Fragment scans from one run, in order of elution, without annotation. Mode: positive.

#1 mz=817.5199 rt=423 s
420.2717 (I=100)
421.2738 (I=27)
360.2497 (I=15)
418.2518 (I=7)
422.2870 (I=6)
361.2514 (I=5)
372.2505 (I=5)

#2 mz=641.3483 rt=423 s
639.4066 (I=100)
360.2473 (I=81)
221.1269 (I=47)
105.0735 (I=37)
337.2593 (I=36)
592.3960 (I=36)
366.2632 (I=35)
164.0661 (I=35)
311.2151 (I=33)
382.2531 (I=33)
638.4205 (I=33)
245.1535 (I=33)
309.1094 (I=33)
376.2563 (I=33)
183.0641 (I=32)
275.2033 (I=32)
334.9449 (I=31)
354.1722 (I=31)
541.0549 (I=31)
201.0551 (I=31)
318.1641 (I=31)
481.8861 (I=31)
545.2743 (I=31)
317.1216 (I=30)
358.2257 (I=30)
367.0432 (I=30)
471.2975 (I=30)
638.3049 (I=30)
262.1020 (I=29)
473.3296 (I=29)
336.2674 (I=28)
353.1358 (I=28)
363.1771 (I=28)
236.0625 (I=28)
241.0929 (I=28)
487.2430 (I=28)

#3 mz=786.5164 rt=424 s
389.2673 (I=100)
420.2727 (I=48)
390.2713 (I=27)
421.2768 (I=13)
422.2752 (I=6)
360.2496 (I=5)
391.2702 (I=4)

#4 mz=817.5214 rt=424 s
420.2726 (I=100)
421.2757 (I=25)
360.2488 (I=11)
422.2775 (I=5)

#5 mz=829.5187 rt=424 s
420.2716 (I=100)
432.2737 (I=53)
372.2525 (I=27)
433.2850 (I=18)
421.2747 (I=16)
373.2557 (I=15)
434.2846 (I=12)
142.0859 (I=11)
350.2687 (I=10)
360.2493 (I=9)
422.2771 (I=9)
461.2896 (I=9)
460.2546 (I=8)
351.2694 (I=8)
361.2522 (I=6)
389.2661 (I=5)
431.4162 (I=5)
452.1938 (I=5)
462.2584 (I=5)
242.2127 (I=5)
306.2795 (I=5)
825.4816 (I=5)
519.2158 (I=5)
613.2141 (I=5)
338.2680 (I=5)
214.1713 (I=4)
827.4654 (I=4)
422.3567 (I=4)
676.7411 (I=4)
374.2981 (I=4)
146.0270 (I=4)
226.9595 (I=4)
508.2672 (I=4)
176.0665 (I=4)

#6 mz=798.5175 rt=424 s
389.2667 (I=100)
432.2723 (I=40)
420.2719 (I=29)
390.2706 (I=26)
433.2679 (I=14)
373.2530 (I=11)
372.2508 (I=10)
350.2654 (I=9)
360.2556 (I=8)
434.2867 (I=7)
387.1820 (I=6)
391.2738 (I=6)
436.2515 (I=6)
641.3703 (I=5)
321.9907 (I=5)
228.1281 (I=5)
382.2691 (I=5)
142.1038 (I=5)
543.2513 (I=5)
422.3117 (I=5)
420.2225 (I=4)
446.2721 (I=4)
250.1033 (I=4)
544.2997 (I=4)
221.1508 (I=4)
407.1996 (I=4)
260.1091 (I=4)
351.2768 (I=4)
437.2348 (I=4)
527.2982 (I=4)
193.0710 (I=4)
333.8720 (I=4)
406.2486 (I=4)
512.3210 (I=4)
656.7276 (I=4)
663.9360 (I=4)

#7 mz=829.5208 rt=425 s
420.2734 (I=100)
432.2737 (I=68)
372.2515 (I=38)
421.2747 (I=25)
433.2824 (I=24)
434.2859 (I=16)
373.2527 (I=7)
476.2969 (I=7)
430.9127 (I=7)
361.2541 (I=7)
422.2828 (I=7)
436.2446 (I=6)
350.2661 (I=6)
351.2725 (I=6)
374.2500 (I=6)
418.2570 (I=5)
142.0849 (I=4)
461.2547 (I=4)

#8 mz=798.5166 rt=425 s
389.2671 (I=100)
432.2743 (I=55)
390.2685 (I=36)
372.2509 (I=24)
436.2461 (I=11)
434.2791 (I=10)
421.2741 (I=10)
420.2714 (I=9)
433.2767 (I=8)
360.2632 (I=7)
373.2530 (I=7)
401.2678 (I=7)
391.2657 (I=6)
350.2684 (I=6)
388.2462 (I=6)
409.1454 (I=5)
387.3077 (I=5)
375.2614 (I=5)
315.1627 (I=5)
578.2180 (I=5)
158.9618 (I=5)
699.2849 (I=5)
796.9532 (I=5)
191.0778 (I=4)
315.0850 (I=4)
144.1008 (I=4)
366.2707 (I=4)
402.3645 (I=4)
626.3548 (I=4)
664.3624 (I=4)
142.0684 (I=4)
399.2104 (I=4)
407.1800 (I=4)
441.1780 (I=4)
796.4733 (I=4)
221.0949 (I=4)

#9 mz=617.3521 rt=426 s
250.1048 (I=100)
372.2504 (I=57)
390.2641 (I=50)
336.2545 (I=49)
166.0849 (I=28)
217.1035 (I=25)
389.2715 (I=25)
350.2664 (I=22)
251.1100 (I=18)
142.0882 (I=17)
418.2591 (I=14)
615.3618 (I=13)
222.1180 (I=13)
337.2579 (I=11)
144.1018 (I=11)
584.3909 (I=10)
391.2643 (I=10)
351.2722 (I=9)
419.2628 (I=9)
144.0719 (I=8)
484.4583 (I=8)
163.1198 (I=8)
374.2695 (I=8)
349.2403 (I=8)
373.2567 (I=8)
335.1895 (I=8)
145.1045 (I=8)
307.2379 (I=7)
122.8782 (I=7)
149.1352 (I=7)
230.1128 (I=7)
421.2905 (I=7)
443.2486 (I=7)
179.1954 (I=7)
191.1436 (I=7)
196.0598 (I=7)

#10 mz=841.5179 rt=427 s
432.2720 (I=100)
372.2507 (I=45)
433.2836 (I=32)
373.2455 (I=21)
420.2717 (I=18)
436.2497 (I=14)
446.2869 (I=13)
435.2952 (I=13)
434.2840 (I=12)
421.2710 (I=11)
361.2580 (I=11)
676.1930 (I=11)
337.3894 (I=10)
216.9228 (I=10)
443.3156 (I=10)
542.2319 (I=10)
350.2780 (I=9)
428.9488 (I=9)
337.2652 (I=9)
432.4227 (I=9)
719.1309 (I=9)
305.1709 (I=8)
207.1720 (I=8)
253.1647 (I=7)
446.3230 (I=7)
462.3103 (I=7)
272.0871 (I=7)
386.2393 (I=7)
838.5834 (I=7)
163.1528 (I=7)
351.9560 (I=7)
827.5068 (I=7)
384.1308 (I=7)
504.0824 (I=7)
604.3541 (I=7)
829.5397 (I=7)

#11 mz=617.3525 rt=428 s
250.1054 (I=100)
390.2620 (I=75)
372.2504 (I=56)
373.2528 (I=17)
391.2644 (I=16)
166.0835 (I=16)
251.1076 (I=14)
222.1088 (I=14)
336.2491 (I=12)
418.2525 (I=11)
420.2683 (I=11)
392.2697 (I=7)
350.2714 (I=7)
142.0872 (I=6)
176.0688 (I=6)
217.1047 (I=6)
223.1094 (I=6)
144.1014 (I=5)
374.2602 (I=5)
204.0959 (I=4)
433.2758 (I=4)

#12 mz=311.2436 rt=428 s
269.1962 (I=100)
183.1338 (I=86)
309.1248 (I=86)
170.0649 (I=83)
290.1669 (I=83)
309.6863 (I=79)
142.1200 (I=73)
308.7487 (I=71)
264.2511 (I=68)
221.1443 (I=67)
135.0013 (I=60)
309.2012 (I=51)

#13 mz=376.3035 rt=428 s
166.0843 (I=100)
171.1199 (I=94)
373.2740 (I=85)
258.0877 (I=81)
186.0558 (I=77)
374.2394 (I=73)
198.0812 (I=69)
220.9343 (I=69)
358.1891 (I=69)
358.7051 (I=69)
180.9462 (I=68)
331.2155 (I=68)
56.0536 (I=66)
188.0557 (I=66)
359.2419 (I=66)
237.1577 (I=65)
132.0952 (I=61)
311.2532 (I=60)
227.1010 (I=56)

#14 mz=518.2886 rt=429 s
516.2951 (I=100)
280.1519 (I=87)
176.0665 (I=85)
515.3516 (I=62)
450.2996 (I=61)
306.1361 (I=59)
204.0956 (I=56)
183.0986 (I=53)
237.1112 (I=48)
481.3432 (I=48)
271.8036 (I=46)
213.0422 (I=43)
497.8016 (I=41)
114.0572 (I=39)
229.1229 (I=38)
313.1193 (I=38)
250.1117 (I=36)
279.1541 (I=36)
281.1575 (I=36)
457.8275 (I=36)
376.2274 (I=35)
138.0509 (I=35)
296.9633 (I=35)
425.2546 (I=35)
516.2393 (I=35)
122.0964 (I=34)
136.1083 (I=34)
166.0875 (I=34)
341.1733 (I=34)
342.0963 (I=34)
379.9061 (I=34)
395.1956 (I=34)
432.2660 (I=34)
462.3069 (I=34)
215.0943 (I=33)
306.2155 (I=33)

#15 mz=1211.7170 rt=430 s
617.3735 (I=100)
618.3802 (I=31)
418.2557 (I=13)
390.2615 (I=10)
619.3822 (I=8)
226.9598 (I=7)
806.2202 (I=7)
193.2057 (I=7)
223.1098 (I=6)
404.9728 (I=6)
369.2790 (I=6)
337.2599 (I=6)
620.3823 (I=5)
572.3884 (I=5)
618.5190 (I=5)
761.4532 (I=5)
391.2819 (I=5)
515.2455 (I=5)
623.2483 (I=5)
988.3312 (I=5)
1049.8665 (I=5)
419.2655 (I=5)
434.2745 (I=5)
347.1264 (I=5)
426.2193 (I=5)
963.6938 (I=5)
144.1023 (I=4)
250.1033 (I=4)
251.1038 (I=4)
378.3295 (I=4)
519.2979 (I=4)
641.1711 (I=4)
710.9031 (I=4)
1034.0621 (I=4)
404.2365 (I=4)
638.5743 (I=4)

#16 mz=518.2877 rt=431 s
280.1487 (I=100)
281.1617 (I=31)
364.1768 (I=31)
176.0719 (I=28)
278.1333 (I=24)
237.1108 (I=22)
306.1371 (I=19)
516.2878 (I=18)
231.1213 (I=14)
376.2149 (I=14)
286.1348 (I=14)
279.1558 (I=13)
451.2921 (I=13)
423.3459 (I=12)
434.2795 (I=12)
516.3271 (I=12)
177.0713 (I=11)
290.2755 (I=11)
232.1174 (I=11)
238.1209 (I=11)
293.2081 (I=11)
474.3468 (I=11)
109.1047 (I=10)
386.1992 (I=10)
395.7306 (I=10)
417.2280 (I=10)
123.0389 (I=10)
222.0774 (I=10)
262.1468 (I=10)
330.2099 (I=10)
334.1658 (I=10)
119.0900 (I=9)
253.0912 (I=9)
475.2095 (I=9)
479.3516 (I=9)
121.0499 (I=9)

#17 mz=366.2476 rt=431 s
350.2697 (I=100)
142.0860 (I=47)
351.2702 (I=26)
144.1030 (I=11)
207.1701 (I=9)
327.1981 (I=7)
93.0899 (I=7)
276.2271 (I=6)
291.1303 (I=6)
188.1486 (I=6)
161.0904 (I=6)
268.1561 (I=6)
334.6679 (I=5)
140.0665 (I=5)
328.2245 (I=5)
295.2386 (I=5)
349.7750 (I=5)
364.1973 (I=5)
233.1096 (I=5)
271.1093 (I=5)
123.1162 (I=5)
179.1802 (I=5)
309.2035 (I=5)
349.1985 (I=5)
95.0853 (I=5)
319.2613 (I=5)
123.0853 (I=5)
143.0918 (I=5)
325.0711 (I=5)
197.0188 (I=4)
350.3232 (I=4)
151.1019 (I=4)
186.1129 (I=4)
227.1220 (I=4)
78.9863 (I=4)
180.1764 (I=4)

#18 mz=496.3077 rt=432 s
258.1717 (I=100)
478.3132 (I=50)
221.1515 (I=25)
183.1382 (I=22)
259.1730 (I=22)
479.3221 (I=18)
154.0891 (I=13)
256.1562 (I=13)
336.2171 (I=11)
308.2177 (I=10)
366.2661 (I=10)
493.3177 (I=9)
494.2447 (I=9)
494.3266 (I=9)
222.1566 (I=9)
239.1653 (I=9)
478.3851 (I=9)
350.2686 (I=8)
290.2161 (I=8)
346.2159 (I=7)
400.2688 (I=7)
494.2755 (I=7)
125.0998 (I=6)
327.2449 (I=6)
426.2180 (I=6)
151.0310 (I=6)
156.0948 (I=6)
337.2328 (I=6)
477.7196 (I=6)
184.1450 (I=6)
361.2608 (I=6)
224.2023 (I=6)
282.2544 (I=6)
424.2086 (I=6)
176.1467 (I=6)
223.2203 (I=6)

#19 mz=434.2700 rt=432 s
432.2748 (I=100)
311.2499 (I=86)
432.7635 (I=69)
224.2023 (I=67)
432.4012 (I=66)
375.2837 (I=64)
351.2761 (I=59)
213.0165 (I=54)
221.1385 (I=54)
242.0234 (I=54)
344.2198 (I=53)
332.2230 (I=52)
193.1204 (I=51)
208.1003 (I=49)
366.1134 (I=49)
390.0953 (I=49)
405.3381 (I=49)
95.9544 (I=48)
374.2634 (I=48)
223.1192 (I=47)
402.2438 (I=47)
431.3285 (I=47)
227.1371 (I=46)
267.2577 (I=46)
270.0916 (I=46)
391.2002 (I=46)
217.0659 (I=45)
353.1729 (I=45)
419.3805 (I=43)
431.2563 (I=43)
372.2505 (I=39)

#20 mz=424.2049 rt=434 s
388.2452 (I=100)
242.0996 (I=26)
144.1041 (I=20)
422.2504 (I=19)
389.2524 (I=18)
390.2430 (I=16)
164.0658 (I=15)
421.2738 (I=15)
368.3051 (I=12)
385.0580 (I=12)
353.2659 (I=12)
251.1134 (I=11)
188.0692 (I=11)
356.9174 (I=11)
51.0026 (I=11)
195.1048 (I=11)
121.0497 (I=11)
350.2714 (I=11)
402.2393 (I=11)
354.6883 (I=10)
154.0848 (I=10)
143.0918 (I=10)
334.8350 (I=10)
367.2825 (I=10)
209.1172 (I=9)
222.1096 (I=9)
307.1042 (I=9)
329.9528 (I=9)
135.0058 (I=9)
324.2570 (I=9)
409.3046 (I=9)
152.8923 (I=9)
196.0940 (I=9)
313.1971 (I=9)
393.7300 (I=9)
221.1560 (I=9)

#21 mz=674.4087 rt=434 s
166.0837 (I=100)
672.4037 (I=89)
671.3743 (I=68)
474.2896 (I=60)
245.0782 (I=50)
303.1702 (I=47)
172.1232 (I=45)
228.1177 (I=44)
388.2423 (I=44)
670.4705 (I=44)
208.1402 (I=43)
578.3589 (I=43)
671.4625 (I=43)
458.1685 (I=43)
320.1493 (I=40)
182.1470 (I=39)
223.1308 (I=39)
280.1722 (I=39)
335.1590 (I=39)
345.1095 (I=39)
366.2657 (I=38)
376.2431 (I=38)
265.1605 (I=37)
274.0948 (I=37)
420.2299 (I=37)
473.3199 (I=37)
636.4099 (I=37)
551.2264 (I=37)
152.1208 (I=36)
210.1463 (I=36)
512.4724 (I=36)
121.1022 (I=35)
146.0698 (I=35)
318.1315 (I=35)
351.0818 (I=35)
445.2807 (I=34)

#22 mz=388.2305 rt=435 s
166.0903 (I=100)
167.0339 (I=64)
280.1989 (I=61)
342.1681 (I=61)
272.0041 (I=59)
149.0278 (I=56)
235.1856 (I=56)
279.1509 (I=54)
119.0856 (I=53)
144.0690 (I=53)
347.9947 (I=53)
195.0742 (I=52)
142.0853 (I=48)
206.0959 (I=48)
349.8937 (I=48)
219.1311 (I=47)
286.1345 (I=47)
300.1710 (I=47)
371.2356 (I=46)
251.1009 (I=45)
328.2278 (I=45)
350.2734 (I=45)
369.2679 (I=44)
386.2966 (I=42)
276.1904 (I=41)
380.2363 (I=41)
251.1797 (I=40)
268.2341 (I=40)
209.0568 (I=39)
234.7465 (I=39)
242.2429 (I=39)
144.1025 (I=38)
312.3211 (I=38)
329.2414 (I=38)
160.1297 (I=37)
251.1451 (I=37)

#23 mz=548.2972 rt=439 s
338.1567 (I=100)
241.1051 (I=48)
339.1594 (I=30)
295.1148 (I=25)
546.2905 (I=24)
388.2406 (I=19)
546.3433 (I=13)
176.0673 (I=12)
336.2518 (I=11)
545.3751 (I=11)
330.2032 (I=11)
350.2674 (I=11)
545.3399 (I=10)
320.1422 (I=10)
242.1065 (I=9)
119.0858 (I=8)
340.1591 (I=8)
410.2799 (I=7)
546.4116 (I=7)
177.0793 (I=7)
427.8403 (I=7)
405.1461 (I=6)
462.2709 (I=6)
276.2404 (I=6)
455.1891 (I=6)
210.1171 (I=6)
336.1403 (I=6)
409.7321 (I=6)
475.8605 (I=6)
321.1469 (I=6)
121.0543 (I=6)
306.7527 (I=6)
350.3000 (I=6)
475.3312 (I=6)
278.2147 (I=6)
404.2375 (I=6)

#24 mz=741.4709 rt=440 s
376.2434 (I=100)
388.2463 (I=43)
375.2496 (I=21)
377.2563 (I=19)
316.2281 (I=14)
381.2229 (I=13)
389.2511 (I=13)
374.3066 (I=13)
369.2896 (I=11)
142.0964 (I=10)
390.2632 (I=10)
478.1765 (I=8)
300.1439 (I=8)
380.2485 (I=8)
221.1061 (I=8)
548.3306 (I=8)
509.7207 (I=8)
739.3594 (I=8)
111.0813 (I=7)
372.2503 (I=7)
389.9855 (I=7)
391.2752 (I=7)
550.9238 (I=7)
513.1311 (I=7)
738.4856 (I=6)
354.1121 (I=6)
372.1682 (I=6)
373.2602 (I=6)
375.6729 (I=6)
523.2893 (I=6)
700.7779 (I=6)
329.0686 (I=6)
378.3344 (I=6)
393.2177 (I=6)
400.1758 (I=6)
477.0157 (I=6)

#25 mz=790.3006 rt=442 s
634.2564 (I=100)
249.0907 (I=99)
321.1399 (I=99)
635.2557 (I=75)
435.3022 (I=72)
747.3066 (I=67)
370.3009 (I=64)
746.3068 (I=62)
369.2904 (I=59)
537.1998 (I=57)
736.3331 (I=55)
773.3141 (I=55)
434.2897 (I=53)
774.3212 (I=53)
392.2202 (I=52)
693.2825 (I=50)
613.2870 (I=48)
408.2031 (I=46)
709.3304 (I=46)
772.3192 (I=46)
159.0768 (I=45)
468.3045 (I=45)
388.2508 (I=44)
648.3006 (I=44)
205.0237 (I=42)
352.1381 (I=42)
406.1678 (I=42)
456.1785 (I=42)
465.7034 (I=41)
520.2082 (I=41)
575.2397 (I=41)
635.3301 (I=41)
179.1072 (I=40)
609.3370 (I=40)
241.1700 (I=40)
339.1530 (I=40)

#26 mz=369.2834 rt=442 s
350.2672 (I=100)
142.0850 (I=43)
366.2657 (I=27)
351.2697 (I=22)
294.2405 (I=17)
367.2684 (I=17)
207.1810 (I=16)
352.2708 (I=15)
228.2161 (I=14)
319.3039 (I=13)
303.0978 (I=12)
358.1818 (I=12)
266.9326 (I=11)
328.1956 (I=11)
351.3543 (I=11)
179.1843 (I=11)
195.1439 (I=11)
207.1404 (I=10)
111.0791 (I=10)
144.1013 (I=10)
294.2753 (I=10)
228.1907 (I=10)
245.2934 (I=10)
300.9611 (I=9)
123.0830 (I=9)
127.9913 (I=9)
161.0273 (I=9)
278.1880 (I=9)
158.0809 (I=9)
295.2463 (I=9)
310.1663 (I=9)
163.1498 (I=8)
230.8008 (I=8)
244.1046 (I=8)
293.1697 (I=8)
343.1612 (I=8)

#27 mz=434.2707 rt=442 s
374.2602 (I=100)
369.2965 (I=59)
336.2603 (I=44)
414.2863 (I=44)
204.1869 (I=44)
146.0676 (I=37)
171.1122 (I=37)
142.9395 (I=34)
259.1917 (I=34)
278.2610 (I=34)
289.1884 (I=34)
144.1017 (I=33)
417.3281 (I=33)
110.9534 (I=33)
194.0469 (I=33)
416.2857 (I=33)
206.1246 (I=32)
241.1050 (I=32)
367.0618 (I=31)
376.2667 (I=30)
295.1907 (I=29)
387.1224 (I=29)
185.1290 (I=29)
415.2969 (I=29)
372.2506 (I=25)
398.0515 (I=22)

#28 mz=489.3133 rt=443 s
309.1427 (I=100)
178.0854 (I=30)
310.1529 (I=22)
487.3575 (I=13)
170.0794 (I=13)
418.2933 (I=8)
366.2631 (I=8)
255.2353 (I=7)
83.8962 (I=6)
196.0950 (I=6)
307.2405 (I=6)
418.1469 (I=6)
288.9314 (I=6)
419.2990 (I=6)
448.2753 (I=6)
150.0926 (I=6)
437.1158 (I=6)
249.0750 (I=5)
197.0962 (I=5)
98.0632 (I=5)
375.2524 (I=5)
115.0561 (I=5)
486.2715 (I=5)
114.0573 (I=5)
209.1836 (I=5)
352.3321 (I=5)
186.1020 (I=5)
229.1263 (I=5)
306.2405 (I=5)
353.6852 (I=5)
487.2967 (I=5)
487.2284 (I=5)
167.1485 (I=5)
487.2679 (I=5)
434.2919 (I=5)
168.0576 (I=4)

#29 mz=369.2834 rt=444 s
350.2691 (I=100)
367.2771 (I=35)
351.2744 (I=35)
215.1795 (I=19)
293.1810 (I=18)
158.9664 (I=16)
142.0918 (I=15)
146.1038 (I=15)
335.3017 (I=15)
154.1250 (I=14)
227.1252 (I=14)
366.2240 (I=14)
264.1544 (I=14)
199.1272 (I=13)
325.8681 (I=13)
207.1772 (I=13)
350.2175 (I=13)
276.2437 (I=12)

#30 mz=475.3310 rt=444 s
415.3308 (I=100)
434.2847 (I=49)
336.2663 (I=40)
393.3518 (I=36)
189.1543 (I=32)
416.3372 (I=31)
320.8952 (I=30)
416.7366 (I=29)
227.1792 (I=28)
372.2872 (I=28)
185.1670 (I=28)
199.1469 (I=27)
426.2287 (I=27)
451.7320 (I=27)
460.3395 (I=27)
258.1072 (I=26)
473.1086 (I=25)
417.2851 (I=25)
428.2807 (I=25)
281.2160 (I=24)
299.1210 (I=24)
142.1059 (I=24)
396.8754 (I=24)
457.3092 (I=23)
267.8631 (I=22)
334.2351 (I=22)
457.2542 (I=22)
467.2375 (I=22)
473.2835 (I=22)
278.2412 (I=22)
418.2960 (I=22)
166.0751 (I=21)
209.1895 (I=21)
221.1919 (I=21)
435.2932 (I=21)
457.3714 (I=21)

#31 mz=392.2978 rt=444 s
378.2992 (I=100)
390.2643 (I=98)
262.1795 (I=57)
144.0993 (I=26)
142.0866 (I=24)
374.2975 (I=16)
149.0233 (I=13)
327.2342 (I=13)
358.2535 (I=13)
166.0879 (I=11)
250.1879 (I=11)
387.1540 (I=11)
242.0513 (I=10)
334.2368 (I=10)
325.2628 (I=9)
184.9991 (I=9)
107.0466 (I=9)
327.1946 (I=9)
52.0064 (I=8)
141.8831 (I=8)
151.1069 (I=8)
250.1658 (I=8)
260.9983 (I=8)
294.2482 (I=8)
333.2429 (I=8)
390.3548 (I=8)
222.1813 (I=8)
232.1630 (I=8)
235.2043 (I=8)
390.7126 (I=8)
121.0981 (I=8)
263.1851 (I=8)
377.3174 (I=8)
125.1221 (I=7)
108.0389 (I=7)
348.0026 (I=7)

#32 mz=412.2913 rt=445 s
352.2851 (I=100)
353.2882 (I=36)
144.1032 (I=21)
209.1941 (I=15)
161.1329 (I=7)
111.0813 (I=7)
181.1900 (I=7)
133.1057 (I=7)
56.9975 (I=7)
104.9797 (I=7)
291.1814 (I=7)
146.1110 (I=6)
287.0712 (I=6)
322.1544 (I=6)
171.1201 (I=6)
301.1511 (I=6)
353.2291 (I=6)
187.1539 (I=6)
336.2495 (I=6)
362.1237 (I=6)
270.1113 (I=6)
265.0735 (I=5)
142.0846 (I=5)
211.1912 (I=5)
280.2126 (I=5)
306.2439 (I=5)
205.0921 (I=5)
306.2999 (I=5)
316.1550 (I=5)
343.2683 (I=5)
227.9475 (I=5)
159.1094 (I=5)
210.1949 (I=5)
348.1688 (I=5)
410.2839 (I=5)
125.0910 (I=5)

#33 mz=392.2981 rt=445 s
378.2986 (I=100)
262.1802 (I=63)
390.2607 (I=45)
142.0883 (I=29)
263.1793 (I=24)
149.0207 (I=14)
192.1346 (I=12)
298.1616 (I=11)
113.1329 (I=10)
235.2147 (I=10)
259.1340 (I=9)
166.0818 (I=9)
227.2030 (I=8)
164.0710 (I=8)
261.1685 (I=8)
373.2318 (I=8)
308.1443 (I=7)
216.0791 (I=7)
242.0047 (I=7)
257.0342 (I=7)
245.1002 (I=7)
349.1836 (I=7)
198.1177 (I=7)
309.1825 (I=7)
207.2048 (I=6)
221.1752 (I=6)
331.0961 (I=6)
181.0881 (I=6)
351.8915 (I=6)
367.0161 (I=6)
389.2312 (I=6)
389.3686 (I=6)
98.0944 (I=6)
144.1075 (I=6)
305.9237 (I=6)
360.0743 (I=6)

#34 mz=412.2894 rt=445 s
352.2841 (I=100)
353.2888 (I=30)
209.1932 (I=17)
144.1039 (I=11)
142.0797 (I=8)
164.0634 (I=6)
271.0798 (I=5)
144.0811 (I=5)
135.1169 (I=4)
139.1098 (I=4)
209.1490 (I=4)
301.1164 (I=4)
141.0902 (I=4)

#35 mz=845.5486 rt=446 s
434.2885 (I=100)
435.2919 (I=33)
374.2669 (I=13)
450.2742 (I=13)
436.2985 (I=8)
352.2760 (I=6)
375.2667 (I=6)
448.3106 (I=6)
418.2957 (I=6)
475.3506 (I=4)

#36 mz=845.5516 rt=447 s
434.2885 (I=100)
435.2906 (I=41)
374.2671 (I=13)
436.2960 (I=5)

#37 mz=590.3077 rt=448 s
352.1728 (I=100)
353.1786 (I=41)
390.2607 (I=39)
255.1214 (I=38)
365.2425 (I=36)
588.3766 (I=35)
376.2070 (I=33)
587.3743 (I=28)
309.1242 (I=27)
466.2061 (I=24)
351.2839 (I=23)
373.2630 (I=23)
275.1934 (I=22)
554.1836 (I=22)
198.0507 (I=22)
267.1214 (I=22)
205.1264 (I=21)
435.3586 (I=21)
469.3645 (I=21)
587.2839 (I=21)
261.1270 (I=21)
279.1476 (I=20)
352.0823 (I=20)
176.0696 (I=19)
207.0914 (I=19)
267.1897 (I=19)
337.1696 (I=19)
182.0802 (I=18)
258.2416 (I=18)
264.1351 (I=18)
588.2903 (I=18)
144.1003 (I=18)
350.2726 (I=18)
361.2650 (I=18)
199.1273 (I=18)
372.1147 (I=18)

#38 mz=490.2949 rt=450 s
280.1513 (I=100)
176.0679 (I=83)
281.1522 (I=37)
278.1371 (I=31)
434.2855 (I=30)
183.1036 (I=27)
237.1037 (I=27)
144.1024 (I=21)
330.2075 (I=19)
264.1216 (I=15)
488.3600 (I=15)
350.2659 (I=14)
448.2705 (I=14)
227.9050 (I=13)
304.3248 (I=13)
195.1158 (I=13)
309.1401 (I=13)
334.1741 (I=13)
102.0546 (I=13)
238.1267 (I=13)
331.2080 (I=12)
376.2624 (I=12)
191.1759 (I=12)
313.8064 (I=12)
352.2741 (I=12)
390.2559 (I=12)
292.9523 (I=11)
200.9474 (I=11)
211.0865 (I=11)
253.0687 (I=11)
322.2217 (I=11)
354.8943 (I=11)
475.3043 (I=11)
413.3242 (I=11)
439.0807 (I=11)
451.3127 (I=11)

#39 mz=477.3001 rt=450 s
434.2856 (I=100)
435.2903 (I=34)
374.2635 (I=14)
436.2909 (I=12)
375.2654 (I=8)
475.3408 (I=8)
441.2470 (I=6)
250.1025 (I=6)
387.2316 (I=6)
386.2300 (I=6)
442.4389 (I=6)
142.0836 (I=6)
344.2378 (I=6)
475.1872 (I=6)
203.9934 (I=5)
255.1523 (I=5)
123.1138 (I=5)
392.2707 (I=5)
440.3072 (I=5)
468.8162 (I=5)
144.1020 (I=5)
214.1705 (I=5)
352.2838 (I=5)
376.2663 (I=5)
404.3568 (I=5)
406.2673 (I=5)
261.2228 (I=4)
394.9745 (I=4)
460.3685 (I=4)
308.2628 (I=4)
458.2920 (I=4)
353.7484 (I=4)
358.2981 (I=4)
366.2766 (I=4)
407.2544 (I=4)
429.3469 (I=4)

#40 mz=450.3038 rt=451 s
431.7743 (I=100)
258.1706 (I=89)
448.2975 (I=73)
435.3428 (I=61)
143.0721 (I=60)
380.7794 (I=60)
336.2526 (I=59)
352.2943 (I=58)
121.1044 (I=56)
262.2335 (I=55)
376.1852 (I=54)
265.9190 (I=53)
312.2787 (I=52)
390.2440 (I=52)
123.1204 (I=50)
401.2867 (I=49)
421.2766 (I=49)
364.2386 (I=48)
261.1489 (I=47)
152.1453 (I=46)
446.1963 (I=46)
138.0931 (I=45)
256.1546 (I=45)
308.2069 (I=45)
393.2643 (I=45)
143.1106 (I=44)
244.1260 (I=44)
316.1615 (I=44)
362.1987 (I=43)
362.6911 (I=43)
435.3036 (I=43)
108.0925 (I=42)
178.1629 (I=41)
223.1160 (I=41)
241.1078 (I=41)
381.3037 (I=41)

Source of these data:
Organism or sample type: Cyanobacteria
Mass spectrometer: maXis
Preparation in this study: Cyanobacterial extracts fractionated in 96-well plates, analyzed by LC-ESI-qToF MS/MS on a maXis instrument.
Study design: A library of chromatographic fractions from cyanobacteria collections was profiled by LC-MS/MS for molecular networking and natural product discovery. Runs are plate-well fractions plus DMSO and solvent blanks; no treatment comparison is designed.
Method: LC-ESI-qToF MS/MS, maXis
Data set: Cyanobacteria
Accession: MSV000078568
